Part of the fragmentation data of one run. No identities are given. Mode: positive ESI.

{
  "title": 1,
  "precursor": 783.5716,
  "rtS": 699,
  "msms": [[723.4983,0.11],[646.5973,0.12],[645.6014,0.46],[644.5889,0.71],[644.4690,0.09],[600.4965,0.09],[599.4991,0.26],[597.4781,0.11],[596.4603,0.12],[575.4925,0.10],[185.0775,0.09],[184.0731,1.00],[147.9858,0.08],[146.9822,0.68]]
}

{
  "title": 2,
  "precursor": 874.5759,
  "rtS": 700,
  "msms": [[807.5580,0.07],[806.5546,0.15],[805.5635,0.10],[804.5605,0.19],[745.4830,0.09],[671.5881,0.09],[670.5875,0.19],[623.5039,0.09],[621.5002,0.12],[621.4613,0.10],[599.5031,0.08],[226.9512,0.92],[158.9624,1.00],[146.9814,0.24]]
}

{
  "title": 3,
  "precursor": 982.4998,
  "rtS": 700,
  "msms": [[780.5349,0.15],[779.5406,0.36],[778.5383,0.73],[723.4882,0.08],[720.4664,0.12],[720.3926,0.10],[719.4648,0.25],[644.5950,0.14],[596.4771,0.13],[595.4677,0.15],[294.9377,0.12],[226.9533,1.00],[158.9637,0.32],[146.9801,0.19]]
}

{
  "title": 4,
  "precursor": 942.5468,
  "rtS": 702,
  "msms": [[806.5510,0.06],[805.5668,0.05],[804.5558,0.07],[778.5448,0.05],[745.4729,0.07],[671.6129,0.11],[670.6186,0.18],[621.4857,0.14],[621.4415,0.06],[294.9300,0.07],[294.9108,0.06],[226.9522,1.00],[158.9653,0.33],[146.9871,0.14]]
}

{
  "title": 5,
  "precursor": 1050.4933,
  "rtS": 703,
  "msms": [[782.5234,0.12],[780.5502,0.16],[779.5386,0.57],[779.4527,0.08],[778.5298,0.95],[720.4670,0.20],[719.4617,0.29],[644.6050,0.08],[595.4805,0.12],[362.9259,0.16],[294.9358,0.21],[226.9505,1.00],[158.9655,0.12],[146.9792,0.09]]
}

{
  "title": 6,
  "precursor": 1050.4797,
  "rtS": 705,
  "msms": [[782.5727,0.10],[780.5222,0.22],[779.5369,0.55],[778.5401,1.00],[720.4644,0.14],[719.4296,0.14],[597.4917,0.09],[595.4733,0.15],[430.9081,0.09],[362.9236,0.15],[294.9284,0.16],[226.9490,0.79],[158.9570,0.11],[146.9826,0.12]]
}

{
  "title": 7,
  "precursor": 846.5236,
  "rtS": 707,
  "msms": [[782.5743,0.13],[780.5445,0.11],[779.5363,0.38],[778.5320,0.90],[720.4650,0.19],[719.4676,0.56],[719.3741,0.08],[644.5953,0.09],[596.4739,0.24],[595.4664,0.63],[573.4849,0.30],[226.9498,0.16],[158.9663,0.26],[146.9816,1.00]]
}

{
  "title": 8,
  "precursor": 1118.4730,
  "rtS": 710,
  "msms": [[846.5251,0.12],[782.5380,0.11],[780.5491,0.12],[779.5364,0.49],[779.4226,0.09],[778.5350,1.00],[719.4614,0.14],[596.4719,0.07],[595.4374,0.08],[430.8863,0.07],[362.9290,0.12],[270.9867,0.07],[226.9520,0.29],[146.9799,0.12]]
}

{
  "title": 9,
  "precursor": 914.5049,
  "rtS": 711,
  "msms": [[782.5724,0.11],[780.5491,0.18],[779.5442,0.44],[779.4659,0.12],[778.5358,1.00],[778.3940,0.08],[723.4958,0.09],[720.4506,0.18],[719.4673,0.50],[596.4705,0.18],[595.4678,0.42],[226.9497,0.27],[158.9645,0.11],[146.9819,0.62]]
}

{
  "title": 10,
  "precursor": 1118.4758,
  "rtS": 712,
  "msms": [[848.4687,0.08],[846.5421,0.12],[782.5883,0.27],[782.5549,0.22],[780.5526,0.33],[779.5399,0.80],[779.4704,0.17],[778.5338,1.00],[778.3975,0.09],[719.4501,0.23],[595.4762,0.11],[362.9249,0.19],[226.9458,0.29],[146.9791,0.09]]
}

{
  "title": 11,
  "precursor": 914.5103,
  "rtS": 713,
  "msms": [[782.5736,0.16],[780.5423,0.13],[779.5328,0.35],[778.5290,1.00],[720.4567,0.16],[719.4593,0.44],[596.4742,0.13],[595.4736,0.36],[574.4878,0.09],[573.4901,0.17],[226.9465,0.19],[164.9906,0.07],[158.9663,0.10],[146.9821,0.62]]
}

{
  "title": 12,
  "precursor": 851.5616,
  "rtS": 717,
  "msms": [[783.5925,0.32],[782.5690,0.48],[780.5319,0.17],[779.5406,0.24],[724.4990,0.19],[723.5010,0.24],[723.4518,0.16],[600.5103,0.20],[599.5147,0.26],[578.5312,0.17],[577.5151,0.18],[226.9521,0.24],[146.9810,1.00],[146.9523,0.17]]
}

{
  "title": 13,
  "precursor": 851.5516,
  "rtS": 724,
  "msms": [[783.5637,0.28],[782.5625,0.41],[780.5217,0.16],[779.5343,0.28],[723.4914,0.29],[721.4752,0.20],[720.4637,0.18],[600.5070,0.18],[599.4997,0.23],[597.4738,0.09],[596.4777,0.16],[577.5115,0.16],[226.9407,0.12],[146.9801,1.00]]
}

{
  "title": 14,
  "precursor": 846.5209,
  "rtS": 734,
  "msms": [[782.5660,0.24],[780.5373,0.16],[779.5382,0.45],[778.5342,1.00],[723.4968,0.12],[720.4636,0.24],[719.4599,0.63],[599.5029,0.09],[596.4722,0.21],[595.4677,0.59],[574.4941,0.07],[573.4841,0.16],[226.9503,0.10],[146.9817,0.69]]
}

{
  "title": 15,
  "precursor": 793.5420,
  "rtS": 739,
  "msms": [[727.5553,0.11],[726.5591,0.24],[725.5598,0.50],[668.4995,0.17],[667.4899,0.32],[666.4828,1.00],[543.4954,0.34],[542.4818,0.73],[336.9286,0.12],[226.9509,0.16],[200.9550,0.16],[185.0792,0.16],[184.0732,0.86],[146.9815,0.70]]
}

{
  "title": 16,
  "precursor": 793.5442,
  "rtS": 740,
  "msms": [[726.5618,0.23],[726.5125,0.10],[725.5568,0.38],[668.4964,0.10],[667.4825,0.26],[666.4845,0.71],[544.4968,0.12],[543.4918,0.26],[542.4875,0.63],[226.9490,0.11],[200.9514,0.09],[185.0756,0.12],[184.0735,1.00],[146.9790,0.46]]
}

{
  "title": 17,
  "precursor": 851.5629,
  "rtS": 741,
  "msms": [[783.5701,0.33],[782.5663,0.44],[780.5572,0.11],[779.5337,0.15],[724.5046,0.16],[723.4822,0.34],[720.4589,0.20],[600.5015,0.16],[599.4991,0.32],[596.4810,0.15],[577.5142,0.20],[226.9539,0.12],[184.0800,0.11],[146.9828,1.00]]
}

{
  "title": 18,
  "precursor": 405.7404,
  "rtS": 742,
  "msms": [[355.1942,0.32],[334.1566,0.18],[333.1450,0.79],[332.1539,0.21],[256.0155,0.18],[227.0386,0.19],[203.0223,0.16],[189.0033,0.35],[185.0126,0.15],[184.0745,1.00],[181.0284,0.15],[174.9883,0.15],[163.0158,0.60],[125.0025,0.26]]
}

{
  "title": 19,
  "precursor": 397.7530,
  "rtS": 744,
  "msms": [[357.2173,0.18],[339.2168,0.25],[337.2056,0.20],[336.1915,0.16],[335.1867,1.00],[331.2175,0.23],[318.1819,0.18],[317.1790,0.91],[274.0172,0.10],[264.2677,0.19],[256.0029,0.20],[184.0732,0.62],[163.0144,0.21],[124.9975,0.11]]
}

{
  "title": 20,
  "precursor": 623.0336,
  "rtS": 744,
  "msms": [[623.0339,1.00],[558.0197,0.32],[540.9962,0.09],[540.0059,0.95],[477.9893,0.37],[477.9272,0.08],[475.9940,0.25],[455.9928,0.23],[415.9603,0.15],[413.9774,0.17],[393.9730,0.27],[351.9608,0.10],[331.9501,0.12],[125.9928,0.09]]
}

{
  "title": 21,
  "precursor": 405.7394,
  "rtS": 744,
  "msms": [[355.1861,0.31],[347.1888,0.17],[335.1528,0.19],[334.1537,0.28],[333.1503,1.00],[332.1277,0.15],[331.1353,0.23],[203.0196,0.20],[191.0007,0.16],[189.0081,0.23],[184.0725,0.91],[181.0228,0.34],[163.0143,0.79],[125.0006,0.29]]
}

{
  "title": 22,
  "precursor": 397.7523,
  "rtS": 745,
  "msms": [[357.2300,0.15],[339.2199,0.25],[337.2051,0.18],[336.1955,0.20],[335.1864,1.00],[331.2117,0.19],[318.1800,0.15],[317.1779,0.66],[313.2019,0.08],[256.0019,0.08],[184.0715,0.31],[181.0265,0.08],[163.0158,0.27],[124.9985,0.13]]
}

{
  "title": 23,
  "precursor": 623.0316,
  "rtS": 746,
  "msms": [[623.0326,0.90],[558.0181,0.34],[541.0089,0.10],[540.0065,1.00],[477.9886,0.33],[475.9915,0.17],[457.9855,0.06],[455.9876,0.21],[415.9711,0.12],[413.9825,0.24],[393.9710,0.16],[351.9622,0.11],[331.9535,0.13],[289.9440,0.08]]
}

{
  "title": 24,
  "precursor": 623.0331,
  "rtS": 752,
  "msms": [[623.0309,0.99],[558.0139,0.37],[541.0082,0.09],[540.0063,1.00],[477.9895,0.43],[475.9966,0.22],[455.9854,0.21],[415.9681,0.15],[413.9800,0.15],[393.9706,0.22],[351.9558,0.11],[331.9479,0.10],[289.9431,0.09],[287.9490,0.07]]
}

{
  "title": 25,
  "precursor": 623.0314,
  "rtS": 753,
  "msms": [[623.0311,0.89],[558.0175,0.38],[541.0110,0.13],[540.0056,1.00],[477.9872,0.46],[475.9936,0.20],[455.9890,0.24],[415.9745,0.15],[413.9751,0.17],[393.9709,0.26],[353.9551,0.08],[351.9594,0.12],[331.9517,0.11],[289.9443,0.08]]
}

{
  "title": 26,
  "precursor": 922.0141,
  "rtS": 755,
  "msms": [[922.0178,1.00],[790.0037,0.03],[760.0674,0.05],[705.9927,0.03],[677.9702,0.06],[675.2325,0.03],[632.6002,0.05],[622.0275,0.12],[301.1343,0.12],[276.1479,0.04],[220.9808,0.03],[203.1007,0.04]]
}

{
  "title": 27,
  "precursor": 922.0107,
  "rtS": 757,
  "msms": [[922.0194,1.00],[789.9572,0.06],[769.3962,0.05],[748.2588,0.05],[717.6361,0.04],[677.9552,0.04],[656.8233,0.04],[641.1647,0.04],[622.0401,0.09],[604.7376,0.04],[477.9995,0.05],[301.1409,0.15],[170.9472,0.06],[117.0039,0.05]]
}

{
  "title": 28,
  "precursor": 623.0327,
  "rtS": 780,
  "msms": [[623.0334,1.00],[558.0162,0.37],[541.0077,0.15],[540.0059,1.00],[477.9883,0.38],[475.9950,0.22],[457.9836,0.06],[455.9868,0.21],[415.9711,0.14],[413.9730,0.13],[393.9685,0.22],[351.9615,0.10],[331.9536,0.14],[289.9412,0.06]]
}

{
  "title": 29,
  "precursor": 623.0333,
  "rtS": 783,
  "msms": [[623.0328,0.86],[558.0199,0.34],[541.0091,0.14],[540.0056,1.00],[477.9892,0.35],[475.9929,0.25],[457.9871,0.07],[455.9871,0.19],[415.9717,0.13],[413.9781,0.13],[393.9685,0.19],[351.9599,0.07],[331.9534,0.14],[289.9420,0.08]]
}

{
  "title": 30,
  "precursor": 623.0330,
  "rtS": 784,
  "msms": [[623.0314,0.98],[558.0189,0.37],[541.0076,0.13],[540.0049,1.00],[477.9899,0.42],[475.9933,0.22],[457.9844,0.07],[455.9867,0.22],[415.9739,0.16],[413.9765,0.17],[393.9689,0.27],[351.9597,0.11],[331.9527,0.13],[289.9436,0.08]]
}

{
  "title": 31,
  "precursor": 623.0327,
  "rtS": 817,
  "msms": [[623.0320,0.93],[558.0175,0.35],[541.0106,0.12],[540.0064,1.00],[477.9902,0.42],[475.9930,0.25],[457.9840,0.07],[455.9882,0.19],[415.9691,0.15],[413.9768,0.16],[393.9713,0.24],[351.9585,0.08],[331.9520,0.12],[289.9447,0.06]]
}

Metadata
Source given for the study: animalia
Acquired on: maXis
Preparation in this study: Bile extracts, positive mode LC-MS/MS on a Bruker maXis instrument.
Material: bile
Method: positive mode LC-MS/MS, maXis
Data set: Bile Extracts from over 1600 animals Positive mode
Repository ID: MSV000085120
